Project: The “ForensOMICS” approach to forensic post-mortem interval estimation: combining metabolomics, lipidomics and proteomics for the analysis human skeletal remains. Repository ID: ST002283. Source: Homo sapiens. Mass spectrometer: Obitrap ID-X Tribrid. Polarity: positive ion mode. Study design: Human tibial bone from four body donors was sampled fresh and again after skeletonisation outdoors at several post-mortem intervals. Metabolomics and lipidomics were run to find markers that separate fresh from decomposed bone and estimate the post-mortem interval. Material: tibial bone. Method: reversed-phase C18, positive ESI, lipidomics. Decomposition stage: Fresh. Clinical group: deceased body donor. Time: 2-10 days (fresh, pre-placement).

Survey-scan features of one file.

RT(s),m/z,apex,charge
460,846.6837,5.7e5,-
461,942.7929,6.2e5,-
462,828.6557,9.8e5,1
462,1043.8524,8.4e5,-
463,1015.8218,1.6e6,-
463,700.5735,1.4e6,-
463,638.6100,1.1e6,-
463,806.6155,1.1e6,1
463,714.5896,9.4e5,-
463,1019.7706,7.9e5,-
463,745.6241,5.6e5,-
464,560.5028,3.0e6,1
465,698.5949,1.3e6,1
465,794.6146,9.3e5,-
465,1098.0156,6.4e5,-
465,491.3759,5.5e5,-
465,932.7590,5.4e5,-
465,970.7656,2.4e6,-
465,951.8059,2.4e6,1
465,1014.8174,2.1e6,-
465,770.6159,2.0e6,-
465,977.8224,1.7e6,-
465,1076.0347,1.6e6,1
465,755.6232,1.5e6,-
465,842.7089,1.4e6,1
465,816.6414,1.4e6,1
465,915.6936,1.3e6,-
465,966.7210,1.2e6,-
465,870.7337,1.1e6,1
465,583.5790,1.0e6,-
465,900.7306,9.7e5,-
465,887.7348,8.6e5,1
465,1169.8566,8.5e5,-
465,783.6540,8.4e5,-
465,820.6313,8.1e5,-
465,1016.8190,7.7e5,-
465,1004.8179,7.6e5,1
465,1069.8705,7.4e5,-
465,1007.8356,7.1e5,-
465,776.6077,6.3e5,-
465,742.6199,5.5e5,-
465,614.4504,5.5e5,-
465,996.8156,5.3e5,-
465,1140.8219,5.3e5,-
466,942.7401,3.7e6,-
466,1040.8349,2.1e6,1
466,924.7820,2.0e6,-
466,777.5461,1.7e6,2
466,755.5334,1.6e6,1
466,571.4624,1.4e6,-
466,858.1028,1.4e6,-
466,1080.8004,1.4e6,-
466,737.6139,1.3e6,-
466,914.7089,1.1e6,-
466,726.6258,9.8e5,1
466,1125.8304,9.2e5,-
466,533.7197,9.0e5,-
466,964.7171,7.6e5,-
466,879.6132,7.3e5,-
466,502.5003,6.7e5,-
466,924.1416,6.4e5,-
466,1184.8471,6.4e5,-
466,760.5435,6.2e5,-
466,712.5740,6.2e5,-
466,929.7617,5.8e5,-
466,873.6810,5.8e5,-
466,432.2819,5.4e5,-
466,866.1012,5.3e5,-
466,610.1859,3.4e6,1
466,781.6690,1.8e6,-
466,668.6211,1.3e6,1
466,573.4892,6.4e5,-
466,846.6466,6.0e5,-
466,783.6181,5.3e5,-
467,594.5110,1.4e6,1
467,868.7240,3.8e6,1
467,754.6190,2.9e6,-
467,1024.8400,2.8e6,-
467,808.6309,2.6e6,-
467,736.6110,2.3e6,-
467,880.6883,2.2e6,1
467,999.8280,1.8e6,-
467,897.7578,1.8e6,-
467,782.6523,1.5e6,-
467,566.4795,1.4e6,-
467,740.6058,1.3e6,1
467,753.6407,1.1e6,-
467,764.6055,1.0e6,1
468,748.5843,9.9e5,1
468,811.6874,6.7e5,-
468,874.6780,5.6e5,-
469,809.6349,1.1e6,-
470,718.5765,3.1e6,1
470,998.8242,2.3e6,-
470,992.7440,1.9e6,-
470,724.6106,1.6e6,1
470,1026.8532,1.6e6,1
470,810.6838,1.1e6,-
470,779.6545,8.6e5,-
470,752.6408,6.6e5,-
